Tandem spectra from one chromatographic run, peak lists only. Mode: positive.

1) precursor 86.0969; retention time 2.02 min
53.003/4 64.898/5 69.071/17 86.097/100

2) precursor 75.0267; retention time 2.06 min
56.966/9 57.034/2 62.990/70 75.027/100

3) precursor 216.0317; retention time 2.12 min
57.071/6 90.949/3 113.964/5 172.006/4 175.005/26 188.001/4 193.016/40 198.021/100 216.032/75

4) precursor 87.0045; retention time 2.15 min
55.935/6 69.071/28 72.938/100 77.999/10 87.005/46

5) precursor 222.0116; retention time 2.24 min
136.062/100 170.915/12 188.925/9 193.930/32 211.941/13 213.007/9 222.012/25

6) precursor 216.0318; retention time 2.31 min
70.066/5 70.959/4 113.964/5 136.062/4 151.983/4 175.005/26 193.016/45 198.021/100 202.850/4 216.032/76

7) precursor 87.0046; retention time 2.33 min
55.935/5 59.931/3 69.071/41 72.938/100 74.998/4 77.999/13 87.005/46

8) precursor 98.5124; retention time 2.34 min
55.935/10 56.943/100 57.936/4 57.943/4 72.938/50 90.948/12

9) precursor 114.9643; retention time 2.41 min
55.055/18 55.935/9 55.946/5 57.936/32 59.050/12 72.938/100 73.930/38 73.938/89 90.948/39 91.949/33 114.966/13

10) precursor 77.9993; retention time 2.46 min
55.935/8 72.938/100 75.497/7

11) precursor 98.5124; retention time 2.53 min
55.935/10 56.943/100 57.936/4 57.943/4 72.938/50 90.948/12

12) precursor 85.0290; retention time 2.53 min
56.966/100 57.034/4 57.936/6 67.055/3 67.936/6 71.953/78 85.029/29

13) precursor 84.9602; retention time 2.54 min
56.966/98 57.034/4 57.071/3 57.936/5 67.936/6 71.953/67 84.960/100

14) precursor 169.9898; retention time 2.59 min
55.055/86 70.958/3 72.938/16 90.948/9 128.964/3 146.974/8 164.984/4 169.990/100

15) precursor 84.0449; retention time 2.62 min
53.003/2 55.055/2 56.050/51 56.966/2 84.045/100

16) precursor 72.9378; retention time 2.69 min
55.055/12 55.935/15 58.042/1 61.011/1 62.990/1 72.938/100

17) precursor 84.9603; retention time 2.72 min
56.966/82 57.071/4 71.953/66 84.960/100

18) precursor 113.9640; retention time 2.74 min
72.938/100 90.948/16 113.964/12

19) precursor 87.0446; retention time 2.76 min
53.003/11 56.966/3 69.071/100 72.938/47 77.999/5 87.045/84

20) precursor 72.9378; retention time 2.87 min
53.039/1 55.055/20 55.935/16 58.042/1 61.011/2 62.990/1 72.938/100

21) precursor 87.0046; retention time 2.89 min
53.003/10 55.019/7 67.055/3 69.071/100 72.938/41 77.999/6 87.005/22

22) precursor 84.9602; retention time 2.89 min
56.966/93 57.071/3 67.055/3 71.953/66 84.960/100

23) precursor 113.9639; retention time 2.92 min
72.938/100 90.948/23 113.964/13

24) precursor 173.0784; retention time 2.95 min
57.071/12 90.904/4 96.948/3 131.930/20 149.940/11 173.079/100

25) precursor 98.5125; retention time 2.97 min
55.935/10 56.943/100 57.936/6 57.943/3 72.938/48 81.070/11 90.948/12

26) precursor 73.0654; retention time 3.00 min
53.039/5 55.055/100 55.935/61 58.042/3 61.011/6 73.065/43

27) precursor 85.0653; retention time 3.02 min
56.966/100 57.071/3 67.055/3 71.953/76

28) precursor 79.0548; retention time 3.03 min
51.024/6 53.039/49 56.963/3 56.966/19 57.936/4 58.451/2 58.505/11 61.011/11 63.998/41 67.511/10 70.070/3 74.938/4 77.039/5 79.055/100

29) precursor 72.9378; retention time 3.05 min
53.039/1 55.055/22 55.935/15 58.042/1 61.011/2 62.991/1 72.938/100

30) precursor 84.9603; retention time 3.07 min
56.966/94 71.953/69 84.960/100

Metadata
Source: Caenorhabditis elegans
MS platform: Q Exactive HF
Sample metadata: method: MS2 acquisition: top5; material: worm body (endo-metabolome); genotype: glo-1 null mutant
Study: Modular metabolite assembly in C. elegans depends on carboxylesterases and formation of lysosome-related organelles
